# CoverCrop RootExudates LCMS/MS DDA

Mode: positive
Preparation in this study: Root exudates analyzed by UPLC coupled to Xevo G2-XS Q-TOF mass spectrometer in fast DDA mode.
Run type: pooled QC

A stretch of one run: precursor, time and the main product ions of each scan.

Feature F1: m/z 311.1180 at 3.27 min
| mass | Relative |
| :-: | :-: |
| 105.0371 | 628 |
| 112.1130 | 96 |
| 123.1036 | 91 |
| 124.0788 | 85 |
| 145.0146 | 94 |
| 149.0317 | 129 |
| 150.0271 | 130 |
| 176.1020 | 115 |
| 179.1224 | 103 |
| 189.0034 | 999 |
| 193.1012 | 101 |
| 230.0337 | 157 |
| 294.2042 | 124 |
| 311.1151 | 87 |

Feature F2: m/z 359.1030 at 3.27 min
| mass | Relative |
| :-: | :-: |
| 74.0666 | 107 |
| 108.0495 | 114 |
| 112.1090 | 197 |
| 112.1166 | 136 |
| 134.1160 | 107 |
| 142.0881 | 107 |
| 148.1118 | 107 |
| 165.0635 | 109 |
| 169.1374 | 221 |
| 185.0385 | 173 |
| 196.1446 | 151 |
| 197.0798 | 999 |
| 208.1340 | 185 |
| 286.1304 | 195 |

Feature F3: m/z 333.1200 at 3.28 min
| mass | Relative |
| :-: | :-: |
| 133.9986 | 64 |
| 151.1021 | 39 |
| 160.9979 | 108 |
| 170.0953 | 39 |
| 172.1136 | 43 |
| 178.1403 | 56 |
| 195.0132 | 38 |
| 204.9814 | 999 |
| 205.9899 | 50 |
| 206.1010 | 74 |
| 222.9921 | 108 |
| 233.1283 | 43 |
| 260.1348 | 44 |
| 288.1494 | 42 |

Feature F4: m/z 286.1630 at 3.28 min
| mass | Relative |
| :-: | :-: |
| 91.0557 | 133 |
| 95.0836 | 119 |
| 98.1018 | 133 |
| 112.1115 | 122 |
| 112.1165 | 136 |
| 121.0728 | 133 |
| 121.0849 | 122 |
| 123.0865 | 126 |
| 140.1116 | 143 |
| 154.0891 | 122 |
| 158.1205 | 999 |
| 197.1125 | 174 |
| 204.9740 | 171 |
| 222.1011 | 203 |

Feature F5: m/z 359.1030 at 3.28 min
| mass | Relative |
| :-: | :-: |
| 103.0433 | 202 |
| 108.0824 | 135 |
| 112.1200 | 302 |
| 114.0942 | 138 |
| 126.0535 | 148 |
| 178.0960 | 183 |
| 185.0380 | 145 |
| 197.0777 | 999 |
| 203.0994 | 170 |
| 208.1268 | 145 |
| 226.1388 | 199 |
| 287.0959 | 167 |
| 300.2202 | 148 |
| 342.1838 | 224 |

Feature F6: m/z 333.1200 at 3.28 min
| mass | Relative |
| :-: | :-: |
| 111.0621 | 59 |
| 160.9960 | 46 |
| 195.1255 | 73 |
| 204.9820 | 999 |
| 205.9795 | 40 |
| 205.9881 | 99 |
| 222.9955 | 46 |
| 231.0850 | 95 |
| 231.0968 | 102 |
| 238.1142 | 52 |
| 251.1144 | 74 |
| 251.1411 | 79 |
| 252.0887 | 43 |
| 274.1129 | 50 |

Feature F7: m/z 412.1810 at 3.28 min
| mass | Relative |
| :-: | :-: |
| 112.1124 | 703 |
| 149.0303 | 851 |
| 163.0376 | 740 |
| 183.0708 | 925 |
| 184.1299 | 740 |
| 189.0546 | 888 |
| 224.1274 | 832 |
| 232.1575 | 999 |
| 240.0486 | 851 |
| 251.0924 | 869 |
| 253.1390 | 795 |
| 254.1237 | 721 |
| 327.1345 | 925 |
| 394.1852 | 943 |

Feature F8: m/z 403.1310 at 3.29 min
| mass | Relative |
| :-: | :-: |
| 96.0482 | 365 |
| 112.1142 | 672 |
| 174.1536 | 486 |
| 207.0682 | 794 |
| 245.0642 | 286 |
| 251.1654 | 286 |
| 252.1396 | 350 |
| 261.1308 | 515 |
| 304.1190 | 530 |
| 322.1006 | 286 |
| 345.1498 | 999 |
| 346.1652 | 758 |
| 356.2243 | 493 |
| 387.2051 | 329 |

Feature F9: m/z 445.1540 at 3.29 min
| mass | Relative |
| :-: | :-: |
| 105.0428 | 732 |
| 108.0846 | 676 |
| 168.1091 | 999 |
| 181.0638 | 647 |
| 214.1560 | 957 |
| 244.1589 | 647 |
| 265.1949 | 535 |
| 272.1069 | 676 |
| 337.7425 | 507 |
| 343.1252 | 521 |
| 388.2824 | 633 |
| 392.2030 | 633 |
| 401.1445 | 577 |
| 402.1718 | 900 |

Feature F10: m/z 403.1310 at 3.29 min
| mass | Relative |
| :-: | :-: |
| 112.1114 | 557 |
| 168.0702 | 427 |
| 175.0522 | 999 |
| 180.0715 | 541 |
| 181.0430 | 351 |
| 207.0627 | 808 |
| 225.0472 | 389 |
| 246.1371 | 427 |
| 276.0156 | 381 |
| 304.0576 | 442 |
| 305.1591 | 458 |
| 322.1429 | 351 |
| 344.1263 | 351 |
| 345.1572 | 587 |

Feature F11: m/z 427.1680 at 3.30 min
| mass | Relative |
| :-: | :-: |
| 84.0869 | 108 |
| 144.1001 | 92 |
| 184.0781 | 75 |
| 194.0576 | 59 |
| 203.0511 | 100 |
| 203.0613 | 132 |
| 247.1311 | 999 |
| 248.1338 | 67 |
| 260.7296 | 80 |
| 353.1605 | 294 |
| 353.1767 | 110 |
| 354.1647 | 85 |
| 385.9838 | 61 |
| 409.1872 | 101 |

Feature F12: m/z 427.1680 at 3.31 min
| mass | Relative |
| :-: | :-: |
| 84.0841 | 86 |
| 144.1021 | 86 |
| 173.1015 | 88 |
| 184.0739 | 88 |
| 203.0452 | 216 |
| 203.0546 | 177 |
| 247.1294 | 999 |
| 247.1413 | 215 |
| 248.1376 | 86 |
| 288.1571 | 84 |
| 353.1463 | 162 |
| 353.1589 | 491 |
| 409.1852 | 103 |
| 409.2000 | 85 |
